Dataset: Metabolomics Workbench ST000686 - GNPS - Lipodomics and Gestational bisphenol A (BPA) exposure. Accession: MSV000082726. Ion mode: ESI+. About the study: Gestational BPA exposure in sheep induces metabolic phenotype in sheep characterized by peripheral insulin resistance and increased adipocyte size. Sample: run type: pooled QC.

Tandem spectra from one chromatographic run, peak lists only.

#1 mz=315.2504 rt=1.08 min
peak_mz & relative abundance \\
299.2554 & 11 \\
298.2427 & 36 \\
297.2404 & 15 \\
281.2463 & 25 \\
280.2318 & 20 \\
265.2146 & 17 \\
255.2285 & 6 \\
241.0768 & 6 \\
237.2181 & 12 \\
207.0906 & 26 \\
206.0865 & 18 \\
205.0846 & 11 \\
185.1104 & 7 \\
151.0269 & 81 \\
150.0249 & 90 \\
149.0577 & 29 \\
149.0220 & 75 \\
147.1171 & 5 \\
141.1289 & 6 \\
133.1000 & 7 \\
133.0616 & 9 \\
125.0563 & 6 \\
123.0342 & 4 \\
105.0317 & 7 \\
93.0595 & 17 \\
92.0569 & 79 \\
91.0536 & 100 \\
79.0522 & 7 \\

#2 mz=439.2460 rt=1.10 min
peak_mz & relative abundance \\
439.2486 & 100 \\
421.3688 & 3 \\
421.2496 & 18 \\
407.2387 & 3 \\
386.3128 & 2 \\
379.2478 & 6 \\
376.3126 & 8 \\
368.3066 & 4 \\
368.2944 & 4 \\
365.2051 & 4 \\
357.2334 & 4 \\
351.2436 & 13 \\
338.2078 & 4 \\
336.9722 & 3 \\
281.1674 & 8 \\
261.1140 & 24 \\
239.1472 & 9 \\
203.1039 & 3 \\
133.0639 & 15 \\
119.0846 & 53 \\
115.0523 & 2 \\
89.1183 & 2 \\
88.1121 & 7 \\
59.0665 & 2 \\

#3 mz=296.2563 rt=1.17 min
peak_mz & relative abundance \\
296.2552 & 100 \\
279.2342 & 4 \\
279.1591 & 16 \\
205.0845 & 15 \\
149.0226 & 91 \\

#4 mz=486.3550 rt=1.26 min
peak_mz & relative abundance \\
486.3581 & 100 \\
401.2966 & 7 \\
399.2453 & 14 \\
119.0830 & 5 \\
100.1114 & 3 \\
90.0607 & 2 \\
88.1120 & 57 \\
88.0795 & 3 \\
72.0647 & 3 \\

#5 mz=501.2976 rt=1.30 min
peak_mz & relative abundance \\
501.2977 & 100 \\
484.3706 & 2 \\
458.2323 & 2 \\
419.1806 & 8 \\
416.2228 & 3 \\
381.1515 & 3 \\
353.1890 & 2 \\
283.1763 & 2 \\
133.0618 & 2 \\
120.0880 & 3 \\
119.0828 & 2 \\
59.0619 & 46 \\

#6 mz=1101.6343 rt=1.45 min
peak_mz & relative abundance \\
1101.6316 & 100 \\
623.4414 & 1 \\
582.2968 & 13 \\
558.2965 & 14 \\
534.3049 & 1 \\
523.2202 & 2 \\
499.2193 & 1 \\
104.1078 & 1 \\

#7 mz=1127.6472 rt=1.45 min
peak_mz & relative abundance \\
1127.6448 & 100 \\
608.3114 & 16 \\
558.2953 & 12 \\
549.2370 & 2 \\
499.2209 & 2 \\

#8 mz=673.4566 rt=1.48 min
peak_mz & relative abundance \\
673.4545 & 100 \\
656.3137 & 8 \\
655.3263 & 2 \\
483.2488 & 7 \\
476.2302 & 2 \\
373.2221 & 4 \\
373.1731 & 2 \\
337.2751 & 3 \\
178.1212 & 1 \\
146.9758 & 1 \\
104.1080 & 17 \\

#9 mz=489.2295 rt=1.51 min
peak_mz & relative abundance \\
489.2289 & 100 \\
471.2975 & 5 \\
430.2451 & 20 \\
430.2348 & 3 \\
429.2432 & 7 \\
415.2149 & 2 \\
383.1488 & 13 \\
369.1848 & 2 \\
369.1702 & 2 \\
293.1076 & 3 \\
259.0649 & 3 \\
247.0921 & 2 \\
119.0480 & 10 \\
105.0704 & 41 \\

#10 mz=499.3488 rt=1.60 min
peak_mz & relative abundance \\
499.3492 & 100 \\
497.7591 & 1 \\
496.3435 & 1 \\
481.3401 & 9 \\
457.1529 & 2 \\
316.2793 & 1 \\
313.2761 & 2 \\
187.0843 & 2 \\
186.0764 & 11 \\
185.0759 & 9 \\
184.0723 & 27 \\
166.0648 & 2 \\
124.9997 & 4 \\
105.1103 & 1 \\
104.1061 & 4 \\
86.0969 & 1 \\

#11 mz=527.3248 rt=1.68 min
peak_mz & relative abundance \\
527.3177 & 100 \\
510.3194 & 71 \\
495.3340 & 10 \\
494.3292 & 7 \\
492.3120 & 7 \\
468.2905 & 6 \\
468.2600 & 7 \\
467.1740 & 9 \\
452.2782 & 8 \\
426.2251 & 4 \\
331.1029 & 4 \\
328.2042 & 3 \\
312.1195 & 8 \\
299.1073 & 5 \\
281.1072 & 4 \\
186.0733 & 4 \\
184.0735 & 28 \\
104.1074 & 10 \\

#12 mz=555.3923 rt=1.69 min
peak_mz & relative abundance \\
555.3932 & 14 \\
497.3450 & 100 \\
496.3417 & 20 \\
479.3338 & 8 \\
478.3337 & 5 \\
184.0725 & 16 \\
104.1071 & 5 \\

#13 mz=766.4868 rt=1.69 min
peak_mz & relative abundance \\
766.4860 & 29 \\
520.3297 & 11 \\
519.3244 & 53 \\
518.3226 & 100 \\
460.2511 & 20 \\
459.2509 & 28 \\
421.2340 & 5 \\
104.1068 & 5 \\

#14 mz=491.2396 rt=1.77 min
peak_mz & relative abundance \\
435.2307 & 16 \\
435.1710 & 100 \\
379.1658 & 7 \\
379.1013 & 4 \\
361.0996 & 4 \\
229.0029 & 40 \\
183.0408 & 19 \\
165.0304 & 15 \\
117.0080 & 4 \\

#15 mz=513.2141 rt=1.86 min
peak_mz & relative abundance \\
513.2141 & 36 \\
457.1526 & 100 \\
250.9851 & 6 \\

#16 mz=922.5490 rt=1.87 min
peak_mz & relative abundance \\
922.5527 & 14 \\
862.5265 & 100 \\
759.4263 & 15 \\
642.3062 & 29 \\
539.2045 & 6 \\
262.0803 & 4 \\

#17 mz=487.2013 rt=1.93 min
peak_mz & relative abundance \\
487.2010 & 100 \\
428.2790 & 1 \\
353.1294 & 9 \\
219.0538 & 18 \\

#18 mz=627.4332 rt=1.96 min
peak_mz & relative abundance \\
627.4336 & 100 \\
567.3260 & 3 \\
545.3395 & 13 \\
510.3548 & 2 \\
486.2703 & 5 \\
485.2631 & 2 \\
464.2225 & 3 \\
325.2106 & 43 \\
104.1065 & 4 \\

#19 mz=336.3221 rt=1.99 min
peak_mz & relative abundance \\
336.3254 & 65 \\
319.2851 & 100 \\
301.2897 & 10 \\
169.1579 & 4 \\
151.0953 & 58 \\
133.0854 & 7 \\
95.0861 & 4 \\
89.0600 & 18 \\

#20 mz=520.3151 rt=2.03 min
peak_mz & relative abundance \\
503.2563 & 100 \\
502.3360 & 9 \\
461.2435 & 33 \\
447.1930 & 32 \\
369.1752 & 6 \\
313.1208 & 21 \\
184.0731 & 31 \\
104.1080 & 15 \\

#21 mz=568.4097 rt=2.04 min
peak_mz & relative abundance \\
568.4130 & 12 \\
510.3566 & 100 \\
492.3446 & 6 \\
184.0730 & 13 \\

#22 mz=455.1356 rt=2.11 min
peak_mz & relative abundance \\
455.1344 & 100 \\
446.8261 & 7 \\
377.3423 & 1 \\
348.7210 & 4 \\
340.2071 & 7 \\
301.1351 & 2 \\
237.1508 & 2 \\
212.2351 & 2 \\
177.1089 & 4 \\
155.0979 & 1 \\
133.0875 & 3 \\
89.0605 & 2 \\

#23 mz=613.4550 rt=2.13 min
peak_mz & relative abundance \\
613.4541 & 100 \\
595.3741 & 2 \\
553.2579 & 28 \\
553.1070 & 1 \\
532.3317 & 2 \\
473.2782 & 2 \\
472.2901 & 2 \\
458.0149 & 1 \\
335.1242 & 2 \\
104.1069 & 8 \\

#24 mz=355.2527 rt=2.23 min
peak_mz & relative abundance \\
313.2059 & 32 \\
295.1946 & 100 \\

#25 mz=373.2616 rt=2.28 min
peak_mz & relative abundance \\
356.1152 & 21 \\
356.1057 & 9 \\
355.2194 & 16 \\
338.3073 & 45 \\
338.2769 & 7 \\
324.2628 & 14 \\
315.1557 & 14 \\
313.2129 & 54 \\
295.1928 & 77 \\
292.3050 & 7 \\
284.2663 & 100 \\
283.2680 & 36 \\
264.2413 & 13 \\
220.1226 & 9 \\
69.0785 & 6 \\
57.0778 & 4 \\

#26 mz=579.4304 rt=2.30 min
peak_mz & relative abundance \\
579.4346 & 100 \\
561.2560 & 3 \\
519.2661 & 6 \\
301.2112 & 73 \\
301.1417 & 28 \\

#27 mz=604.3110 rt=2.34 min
peak_mz & relative abundance \\
604.3120 & 100 \\
546.3528 & 98 \\
487.2787 & 45 \\
341.3029 & 11 \\
146.9811 & 8 \\

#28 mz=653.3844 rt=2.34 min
peak_mz & relative abundance \\
653.3820 & 100 \\
635.3696 & 86 \\
546.3540 & 5 \\

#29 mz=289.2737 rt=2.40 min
peak_mz & relative abundance \\
272.2268 & 7 \\
227.1640 & 25 \\
222.8749 & 17 \\
189.1274 & 100 \\
174.1066 & 9 \\
156.0925 & 6 \\
149.0942 & 8 \\
147.0798 & 16 \\
133.1000 & 5 \\
121.0985 & 10 \\
117.0724 & 10 \\
107.0690 & 9 \\

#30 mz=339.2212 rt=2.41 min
peak_mz & relative abundance \\
339.2188 & 26 \\
321.2879 & 11 \\
321.2103 & 100 \\
307.2630 & 12 \\
220.1269 & 4 \\

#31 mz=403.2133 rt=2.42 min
peak_mz & relative abundance \\
403.2144 & 100 \\
362.2398 & 4 \\
361.2009 & 3 \\
343.2020 & 15 \\
339.2213 & 4 \\
321.2115 & 43 \\

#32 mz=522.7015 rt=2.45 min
peak_mz & relative abundance \\
504.3425 & 33 \\
463.2206 & 9 \\
403.2116 & 51 \\
258.1109 & 6 \\
184.0729 & 100 \\
124.9984 & 5 \\
104.1074 & 17 \\

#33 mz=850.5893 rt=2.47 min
peak_mz & relative abundance \\
850.5902 & 100 \\
568.3356 & 8 \\
546.3524 & 70 \\
487.2791 & 16 \\
465.2356 & 18 \\

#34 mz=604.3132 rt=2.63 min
peak_mz & relative abundance \\
604.3148 & 100 \\
546.3527 & 24 \\
487.2775 & 10 \\
341.3125 & 1 \\
340.2246 & 1 \\
339.2190 & 1 \\
322.2131 & 3 \\
321.2075 & 3 \\

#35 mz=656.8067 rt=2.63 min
peak_mz & relative abundance \\
656.8114 & 17 \\
654.3358 & 11 \\
640.3163 & 100 \\
639.3138 & 30 \\
638.3099 & 20 \\
637.3068 & 84 \\
584.2532 & 26 \\
583.2501 & 19 \\
582.2480 & 8 \\
581.2445 & 31 \\
528.1909 & 5 \\
527.1874 & 6 \\
525.1828 & 8 \\

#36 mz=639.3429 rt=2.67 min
peak_mz & relative abundance \\
583.2498 & 100 \\
582.2467 & 27 \\
527.1868 & 29 \\
526.1841 & 14 \\
471.1235 & 5 \\
395.0916 & 5 \\
394.0895 & 6 \\
339.0284 & 4 \\
338.0269 & 5 \\
337.0229 & 5 \\

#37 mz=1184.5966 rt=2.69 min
peak_mz & relative abundance \\
1184.5999 & 52 \\
654.3351 & 5 \\
637.3040 & 8 \\
548.2988 & 10 \\
531.2736 & 100 \\
397.2009 & 4 \\

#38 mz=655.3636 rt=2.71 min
peak_mz & relative abundance \\
638.3096 & 100 \\
637.3067 & 4 \\
582.2476 & 44 \\
581.2443 & 11 \\
526.1850 & 13 \\
525.1810 & 5 \\

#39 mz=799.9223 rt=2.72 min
peak_mz & relative abundance \\
799.9215 & 89 \\
791.9100 & 59 \\
791.4100 & 64 \\
740.2679 & 12 \\
665.2816 & 13 \\
660.2941 & 5 \\
659.7837 & 9 \\
659.2833 & 9 \\
656.7839 & 12 \\
656.2840 & 23 \\
638.3085 & 24 \\
637.3071 & 100 \\
582.2474 & 5 \\
581.2437 & 40 \\
525.1788 & 7 \\

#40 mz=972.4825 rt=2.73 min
peak_mz & relative abundance \\
972.4844 & 15 \\
655.3366 & 5 \\
654.3335 & 26 \\
638.3109 & 20 \\
637.3077 & 100 \\
581.2440 & 13 \\
